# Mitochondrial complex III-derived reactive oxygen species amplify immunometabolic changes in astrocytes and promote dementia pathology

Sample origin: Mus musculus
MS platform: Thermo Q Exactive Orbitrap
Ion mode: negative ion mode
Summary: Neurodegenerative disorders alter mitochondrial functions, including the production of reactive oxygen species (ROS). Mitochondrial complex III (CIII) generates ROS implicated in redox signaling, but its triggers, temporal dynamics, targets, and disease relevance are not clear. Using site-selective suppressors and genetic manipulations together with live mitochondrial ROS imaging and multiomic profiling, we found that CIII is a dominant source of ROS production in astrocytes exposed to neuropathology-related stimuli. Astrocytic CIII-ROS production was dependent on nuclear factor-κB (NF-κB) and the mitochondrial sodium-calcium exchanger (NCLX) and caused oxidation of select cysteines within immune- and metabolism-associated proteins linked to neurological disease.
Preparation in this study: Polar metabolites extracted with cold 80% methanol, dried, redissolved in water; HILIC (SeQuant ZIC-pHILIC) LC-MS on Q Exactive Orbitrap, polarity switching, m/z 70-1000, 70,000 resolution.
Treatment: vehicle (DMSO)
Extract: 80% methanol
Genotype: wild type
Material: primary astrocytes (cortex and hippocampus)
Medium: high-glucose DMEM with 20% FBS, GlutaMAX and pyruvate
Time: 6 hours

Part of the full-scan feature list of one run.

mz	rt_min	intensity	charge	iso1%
651.020	8.08	4.1e4	-	-
172.015	8.10	8.7e4	-	-
591.013	8.10	8.5e4	-	-
162.023	8.10	7.4e4	-	-
133.031	8.10	5.8e4	-	-
177.957	8.10	4.4e4	-	-
146.046	8.12	9.4e4	-	-
487.045	8.12	5.0e4	-	-
537.039	8.12	4.6e4	1	51
486.049	8.14	5.1e4	-	-
114.936	8.14	4.3e4	-	-
531.003	8.14	4.1e4	-	-
141.011	8.14	3.7e4	-	-
127.015	8.16	4.5e5	-	-
89.018	8.16	8.3e4	-	-
228.085	8.16	5.4e4	-	-
367.028	8.16	4.2e4	-	-
141.067	8.16	4.2e4	-	-
136.051	8.18	7.5e4	-	-
116.066	8.20	1.3e5	-	-
174.077	8.20	5.7e4	-	-
648.070	8.20	4.5e4	-	-
114.056	8.22	4.4e5	-	-
116.104	8.22	5.3e4	-	-
543.107	8.22	4.5e4	-	-
192.033	8.22	4.4e4	-	-
176.027	8.22	4.4e4	-	-
544.104	8.22	4.1e4	-	-
142.026	8.22	4.1e4	-	-
290.033	8.22	3.7e4	-	-
482.097	8.24	2.2e5	1	33
255.132	8.24	1.7e5	-	-
401.096	8.24	1.3e5	-	-
564.101	8.24	9.7e4	1	43
288.093	8.24	9.5e4	-	-
175.062	8.24	3.9e4	-	-
116.067	8.26	2.9e5	-	-
542.106	8.26	6.8e4	-	-
539.155	8.26	6.8e4	1	53
342.083	8.26	6.1e4	-	-
599.164	8.26	5.7e4	-	-
504.092	8.26	4.6e4	-	-
621.158	8.26	4.5e4	-	-
397.143	8.26	4.3e4	-	-
110.036	8.26	4.1e4	-	-
600.165	8.26	4.1e4	-	-
116.062	8.26	4.0e4	-	-
156.912	8.28	2.1e5	-	-
174.030	8.28	1.3e5	-	-
422.089	8.28	1.2e5	-	-
158.910	8.28	1.1e5	-	-
239.140	8.28	5.1e4	-	-
315.141	8.30	1.6e5	1	19
457.152	8.30	9.4e4	1	39
199.078	8.30	6.8e4	-	-
244.067	8.30	5.0e4	-	-
212.059	8.30	4.8e4	-	-
134.028	8.30	4.5e4	-	-
340.086	8.32	3.6e5	1	22
400.094	8.32	3.1e5	-	-
122.025	8.32	2.9e5	-	-
119.947	8.32	1.6e5	-	-
117.069	8.32	1.4e5	-	-
402.091	8.32	7.5e4	-	-
283.078	8.32	7.3e4	-	-
253.117	8.32	3.9e4	-	-
116.076	8.34	2.9e5	1	11
201.049	8.34	2.3e5	-	-
116.077	8.34	1.1e5	-	-
236.060	8.34	8.6e4	-	-
313.125	8.34	7.3e4	-	-
436.061	8.34	5.8e4	-	-
116.079	8.34	5.0e4	-	-
121.944	8.34	4.2e4	-	-
455.136	8.34	4.1e4	-	-
116.067	8.36	3.2e5	-	-
217.083	8.36	1.6e5	-	-
116.078	8.36	5.2e4	-	-
537.139	8.36	4.9e4	-	-
256.067	8.38	4.4e5	1	15
338.070	8.38	1.4e5	-	-
398.079	8.38	9.5e4	1	36
196.059	8.38	9.0e4	-	-
480.082	8.38	7.0e4	-	-
196.072	8.38	4.8e4	-	-
168.078	8.40	1.2e5	-	-
420.073	8.40	5.2e4	-	-
152.002	8.40	4.3e4	-	-
187.038	8.42	7.0e4	-	-
211.082	8.45	1.6e5	-	-
128.030	8.45	5.6e4	-	-
267.096	8.45	5.0e4	-	-
114.936	8.45	4.2e4	-	-
280.103	8.47	4.5e4	-	-
286.003	8.49	1.3e5	-	-
412.058	8.49	9.7e4	1	36
150.017	8.49	7.7e4	-	-
273.021	8.49	6.0e4	-	-
434.053	8.49	4.4e4	-	-
205.000	8.49	3.7e4	-	-
339.069	8.49	3.6e4	-	-
270.047	8.51	4.2e5	1	12
292.029	8.51	6.9e4	-	-
138.031	8.51	5.6e4	-	-
210.025	8.51	5.5e4	-	-
214.057	8.51	3.9e4	-	-
352.049	8.53	1.4e5	1	21
279.059	8.53	9.0e4	-	-
114.936	8.53	4.6e4	-	-
210.038	8.55	4.0e5	-	-
204.000	8.55	2.8e5	-	-
185.994	8.55	6.7e4	-	-
205.997	8.55	4.7e4	-	-
428.014	8.55	4.3e4	-	-
368.005	8.55	3.9e4	-	-
176.981	8.57	1.8e5	-	-
346.011	8.57	8.5e4	1	36
380.004	8.57	6.6e4	-	-
352.037	8.57	5.0e4	-	-
293.038	8.57	4.2e4	-	-
128.039	8.57	4.1e4	-	-
214.021	8.59	3.7e5	1	6
236.003	8.59	1.9e5	-	-
201.016	8.59	1.1e5	-	-
178.978	8.61	8.3e4	-	-
238.989	8.61	5.5e4	-	-
508.044	8.61	4.7e4	-	-
517.725	8.61	3.8e4	-	-
143.991	8.63	2.2e5	-	-
379.003	8.63	1.9e5	-	-
155.010	8.63	1.5e5	-	-
485.048	8.63	1.3e5	1	52
152.023	8.63	7.0e4	-	-
381.002	8.63	6.0e4	-	-
567.051	8.63	5.8e4	1	51
592.014	8.63	4.8e4	-	-
651.021	8.63	4.4e4	-	-
509.040	8.63	3.9e4	-	-
236.992	8.65	3.5e5	-	-
425.040	8.65	2.9e5	1	36
591.013	8.65	7.4e4	-	-
310.096	8.65	7.0e4	-	-
507.042	8.67	1.1e5	-	-
447.034	8.67	8.3e4	1	30
237.992	8.67	5.6e4	-	-
593.011	8.67	4.1e4	-	-
365.031	8.69	2.9e5	1	21
301.026	8.69	7.8e4	1	25
269.013	8.69	7.3e4	-	-
329.021	8.69	5.2e4	-	-
235.953	8.69	5.2e4	-	-
127.001	8.72	2.6e5	-	-
194.906	8.72	1.5e5	-	-
189.007	8.72	1.4e5	-	-
188.010	8.76	9.2e4	-	-
262.036	8.76	4.9e4	-	-
361.007	8.82	5.7e4	-	-
256.059	8.82	4.6e4	-	-
220.119	8.84	3.4e5	1	11
146.082	8.84	1.7e5	-	-
261.978	8.84	8.6e4	-	-
545.068	8.84	4.0e4	-	-
115.040	8.86	4.1e5	-	-
403.070	8.86	1.4e5	-	-
205.052	8.86	9.2e4	-	-
140.986	8.86	7.2e4	-	-
147.946	8.88	4.7e4	-	-
425.053	8.88	4.2e4	-	-
172.061	8.88	3.7e4	-	-
180.033	8.90	3.2e5	-	-
360.097	8.90	2.7e5	-	-
201.016	8.90	1.2e5	-	-
159.015	8.90	1.2e5	-	-
219.034	8.90	5.5e4	-	-
446.136	8.90	5.3e4	-	-
312.130	8.90	4.8e4	-	-
119.050	8.90	4.2e4	-	-
201.113	8.90	3.9e4	-	-
199.072	8.90	3.6e4	-	-
308.098	8.92	3.1e5	1	12
425.177	8.92	2.6e5	1	30
85.029	8.92	2.5e5	-	-
278.124	8.92	1.1e5	-	-
123.902	8.92	9.6e4	-	-
225.061	8.92	9.3e4	-	-
304.125	8.92	8.4e4	-	-
283.166	8.92	6.9e4	-	-
180.077	8.92	6.8e4	-	-
179.047	8.92	6.6e4	-	-
365.156	8.92	6.1e4	-	-
269.087	8.92	6.1e4	-	-
132.066	8.92	5.8e4	-	-
192.034	8.92	5.7e4	-	-
299.098	8.92	5.5e4	-	-
198.090	8.92	5.4e4	-	-
171.027	8.92	5.1e4	-	-
447.159	8.92	4.9e4	-	-
236.077	8.92	4.9e4	-	-
341.171	8.92	4.7e4	-	-
233.086	8.92	4.0e4	-	-
147.067	8.92	3.6e4	-	-
464.239	8.94	2.8e5	1	25
208.119	8.94	2.3e5	-	-
125.024	8.94	2.1e5	-	-
485.199	8.94	1.2e5	-	-
95.014	8.94	1.2e5	-	-
546.228	8.94	1.1e5	1	45
319.142	8.94	1.1e5	-	-
567.188	8.94	9.3e4	1	56
346.161	8.94	9.3e4	-	-
425.190	8.94	9.0e4	-	-
507.181	8.94	7.8e4	-	-
365.169	8.94	7.3e4	-	-
265.044	8.94	5.7e4	-	-
463.093	8.94	5.1e4	-	-
91.778	8.94	4.7e4	-	-
405.103	8.94	4.6e4	-	-
359.120	8.94	4.5e4	-	-
114.936	8.94	4.5e4	-	-
116.035	8.96	4.6e5	-	-
149.045	8.96	4.3e5	-	-
239.077	8.96	3.8e5	1	10
231.036	8.96	3.1e5	1	14
126.020	8.96	2.2e5	-	-
383.122	8.96	2.2e5	-	-
261.046	8.96	1.9e5	1	21
217.003	8.96	1.9e5	-	-
324.093	8.96	1.2e5	-	-
344.072	8.96	1.0e5	-	-
74.025	8.96	9.5e4	-	-
278.043	8.96	6.1e4	-	-
176.002	8.96	5.9e4	-	-
547.168	8.96	5.3e4	-	-
225.055	8.96	5.2e4	-	-
277.073	8.96	4.8e4	-	-
203.067	8.96	4.6e4	-	-
144.030	8.98	3.6e5	-	-
259.129	8.98	2.3e5	1	12
153.017	8.98	1.5e5	-	-
261.059	8.98	1.4e5	-	-
213.025	8.98	1.2e5	-	-
324.075	8.98	1.1e5	-	-
104.035	8.98	6.4e4	-	-
202.048	8.98	6.1e4	-	-
83.014	8.98	5.3e4	-	-
195.015	8.98	4.0e4	-	-
171.015	9.00	2.3e5	1	13
443.132	9.00	1.8e5	1	33
114.028	9.00	1.6e5	-	-
182.070	9.00	1.2e5	-	-
465.112	9.00	1.0e5	1	31
313.026	9.00	8.6e4	-	-
97.029	9.00	5.1e4	-	-
382.111	9.00	3.8e4	-	-
403.057	9.02	4.1e5	1	34
226.083	9.02	1.6e5	-	-
282.033	9.02	1.6e5	-	-
524.108	9.02	1.4e5	1	47
180.073	9.02	1.1e5	-	-
563.172	9.02	5.4e4	-	-
564.181	9.02	4.8e4	-	-
299.073	9.02	4.7e4	-	-
384.125	9.02	4.7e4	-	-
272.054	9.02	4.6e4	-	-
253.093	9.02	4.6e4	-	-
238.025	9.02	3.9e4	-	-
171.077	9.02	3.8e4	-	-
442.120	9.04	2.7e5	-	-
404.081	9.04	2.0e5	-	-
344.060	9.04	1.3e5	-	-
201.016	9.04	1.1e5	-	-
260.980	9.04	6.8e4	-	-
606.113	9.04	5.9e4	-	-
305.968	9.04	3.9e4	-	-
306.968	9.06	1.5e5	-	-
464.089	9.06	1.1e5	-	-
201.035	9.06	1.0e5	-	-
185.022	9.06	8.9e4	-	-
89.027	9.06	5.8e4	-	-
426.063	9.06	5.0e4	-	-
242.079	9.06	4.1e4	-	-
305.054	9.08	8.4e4	-	-
127.015	9.10	4.9e5	-	-
485.062	9.10	9.8e4	-	-
395.029	9.10	5.3e4	-	-
141.004	9.10	4.7e4	-	-
253.018	9.10	4.1e4	-	-
405.054	9.12	1.1e5	-	-
545.069	9.12	5.8e4	1	51
175.072	9.14	5.6e4	-	-
361.007	9.14	5.1e4	-	-
150.023	9.16	3.6e4	-	-
168.078	9.18	2.3e5	-	-
425.040	9.18	2.1e5	1	32
485.047	9.20	8.3e4	1	51
362.145	9.24	3.7e4	-	-
102.056	9.27	3.6e5	-	-
507.042	9.27	8.3e4	-	-
255.096	9.27	3.8e4	-	-
97.004	9.29	9.4e4	-	-
158.034	9.29	9.3e4	-	-
315.105	9.29	5.4e4	-	-
242.014	9.29	4.8e4	-	-
171.041	9.29	4.7e4	-	-
114.031	9.31	3.5e5	-	-
299.048	9.31	1.9e5	1	17
315.080	9.31	3.9e4	-	-
239.040	9.33	2.9e5	-	-
381.051	9.33	2.0e5	1	22
145.062	9.33	1.2e5	-	-
321.042	9.33	9.8e4	-	-
284.049	9.33	6.8e4	-	-
161.009	9.33	5.7e4	-	-
157.030	9.33	4.4e4	-	-
547.084	9.33	4.2e4	-	-
337.062	9.33	4.1e4	-	-
214.995	9.33	3.6e4	-	-
405.073	9.35	2.2e5	1	35
157.026	9.35	1.8e5	-	-
171.066	9.35	1.6e5	-	-
339.115	9.35	1.0e5	-	-
140.010	9.35	8.3e4	-	-
463.054	9.35	6.9e4	-	-
227.077	9.35	6.5e4	-	-
263.994	9.35	5.4e4	-	-
465.093	9.35	5.4e4	1	39
159.041	9.35	5.0e4	-	-
193.013	9.35	4.5e4	-	-
239.027	9.35	4.1e4	-	-
157.031	9.35	3.8e4	-	-
298.089	9.35	3.7e4	-	-
241.093	9.37	4.0e5	1	14
358.110	9.37	2.5e5	1	23
238.093	9.37	2.5e5	1	9
285.045	9.37	2.5e5	-	-
298.102	9.37	1.9e5	-	-
487.077	9.37	1.4e5	1	43
398.177	9.37	1.4e5	1	17
440.113	9.37	1.2e5	1	29
345.065	9.37	1.2e5	-	-
399.131	9.37	8.3e4	-	-
405.086	9.37	8.2e4	-	-
163.061	9.37	7.6e4	-	-
220.032	9.37	7.5e4	-	-
238.081	9.37	3.8e4	-	-
260.998	9.39	5.0e4	-	-
591.013	9.39	4.0e4	-	-
361.039	9.39	4.0e4	-	-
280.997	9.39	3.8e4	-	-
427.055	9.39	3.7e4	-	-
181.083	9.41	5.8e4	-	-
363.023	9.41	4.6e4	-	-
286.003	9.41	3.9e4	-	-
272.062	9.43	1.7e5	-	-
455.097	9.45	5.1e4	-	-
508.044	9.45	4.1e4	-	-
172.958	9.47	2.6e5	-	-
209.066	9.47	1.1e5	-	-
208.934	9.47	8.0e4	-	-
235.953	9.47	6.1e4	-	-
195.906	9.47	5.5e4	-	-
181.009	9.47	5.0e4	-	-
194.906	9.49	3.4e5	-	-
170.997	9.49	2.7e5	-	-
201.036	9.52	7.1e4	-	-
239.060	9.54	1.0e5	-	-
337.100	9.54	3.9e4	-	-
204.000	9.56	1.0e5	-	-
247.040	9.56	9.1e4	-	-
175.072	9.56	7.6e4	-	-
135.945	9.56	6.6e4	-	-
381.004	9.56	5.2e4	-	-
367.028	9.56	4.6e4	-	-
368.124	9.58	2.9e5	-	-
245.043	9.58	2.9e5	-	-
447.034	9.58	1.4e5	1	19
365.018	9.58	8.9e4	-	-
305.023	9.60	9.5e4	-	-
116.972	9.60	9.2e4	-	-
135.971	9.60	6.4e4	-	-
447.021	9.60	4.9e4	-	-
238.981	9.60	4.7e4	-	-
627.073	9.60	4.5e4	-	-
467.050	9.60	3.7e4	-	-
365.031	9.62	3.8e5	1	18
223.020	9.62	3.4e5	-	-
164.038	9.62	2.4e5	-	-
278.981	9.62	1.6e5	-	-
463.078	9.62	1.5e5	1	36
397.115	9.62	7.6e4	-	-
114.936	9.62	6.2e4	-	-
306.050	9.62	3.9e4	-	-
352.091	9.62	3.8e4	-	-
403.057	9.64	3.3e5	1	40
403.070	9.64	2.4e5	1	37
223.007	9.64	1.2e5	-	-
252.066	9.64	1.2e5	-	-
258.982	9.64	1.2e5	-	-
178.973	9.64	9.3e4	-	-
485.061	9.64	9.0e4	-	-
